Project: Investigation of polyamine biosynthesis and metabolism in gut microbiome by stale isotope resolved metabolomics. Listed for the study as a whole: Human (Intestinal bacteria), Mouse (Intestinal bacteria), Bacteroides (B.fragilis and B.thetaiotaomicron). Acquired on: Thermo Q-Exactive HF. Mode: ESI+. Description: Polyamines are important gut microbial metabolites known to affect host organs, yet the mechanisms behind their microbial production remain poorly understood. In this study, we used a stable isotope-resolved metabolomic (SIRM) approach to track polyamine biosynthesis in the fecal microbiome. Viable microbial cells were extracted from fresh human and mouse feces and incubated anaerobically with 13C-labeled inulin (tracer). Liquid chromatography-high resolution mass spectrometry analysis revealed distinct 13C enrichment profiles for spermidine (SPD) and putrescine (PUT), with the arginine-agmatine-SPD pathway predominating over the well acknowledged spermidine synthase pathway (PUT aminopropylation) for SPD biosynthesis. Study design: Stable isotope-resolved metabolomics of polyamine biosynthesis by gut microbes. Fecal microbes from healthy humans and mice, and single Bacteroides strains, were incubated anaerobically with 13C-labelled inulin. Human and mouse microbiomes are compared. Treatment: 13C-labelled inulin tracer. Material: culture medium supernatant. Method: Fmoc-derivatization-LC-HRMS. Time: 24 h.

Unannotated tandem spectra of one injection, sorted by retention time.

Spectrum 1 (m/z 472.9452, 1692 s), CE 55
60.9378 (0.754) 98.8872 (0.926) 131.8818 (0.888) 360.6686 (0.954) 437.2978 (0.927) 443.1271 (1.000) 444.9160 (0.990) 448.1297 (0.888) 454.4377 (0.993)

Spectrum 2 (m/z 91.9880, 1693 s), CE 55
53.9438 (0.771) 54.0515 (0.747) 61.3330 (0.964) 73.8121 (1.000)

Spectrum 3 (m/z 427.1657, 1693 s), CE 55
58.0379 (0.621) 98.0856 (1.000) 114.0360 (0.763) 119.8411 (0.814) 277.9239 (0.931)

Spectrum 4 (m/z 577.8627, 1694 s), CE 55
73.9731 (0.839) 99.9275 (0.883) 369.2616 (1.000) 531.4629 (0.994)

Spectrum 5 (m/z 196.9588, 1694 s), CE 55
111.7212 (0.969) 124.5213 (0.853) 166.9611 (1.000)

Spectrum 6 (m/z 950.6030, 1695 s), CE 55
79.0750 (0.685) 84.8973 (0.708) 124.0768 (0.676) 443.9585 (1.000) 831.8364 (0.785) 865.8018 (0.799)

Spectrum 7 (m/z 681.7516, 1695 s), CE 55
146.9907 (0.805) 215.1142 (0.896) 259.1077 (0.962) 277.7252 (0.916) 455.5064 (1.000) 570.8899 (0.854)

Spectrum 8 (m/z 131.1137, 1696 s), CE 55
62.2654 (0.806) 72.4161 (0.873) 73.7791 (1.000) 74.6628 (0.900) 118.2071 (0.851)

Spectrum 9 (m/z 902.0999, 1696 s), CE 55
140.1274 (0.827) 186.1499 (0.841) 257.0946 (0.979) 299.1610 (0.939) 406.4347 (1.000) 420.9704 (0.953) 496.9910 (0.945) 774.0276 (0.947) 892.7998 (0.911)

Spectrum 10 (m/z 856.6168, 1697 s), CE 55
59.8903 (0.657) 175.8206 (0.748) 292.8149 (0.769) 634.1442 (0.785) 675.9551 (1.000) 732.6099 (0.843) 839.2587 (0.870)

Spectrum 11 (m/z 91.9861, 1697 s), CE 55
50.5592 (0.776) 63.9150 (1.000) 69.5128 (0.902)

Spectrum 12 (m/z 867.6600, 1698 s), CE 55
61.4293 (0.734) 61.7556 (0.850) 96.2572 (0.853) 111.2369 (1.000) 123.8162 (0.924) 299.8583 (0.997) 655.9094 (0.961)
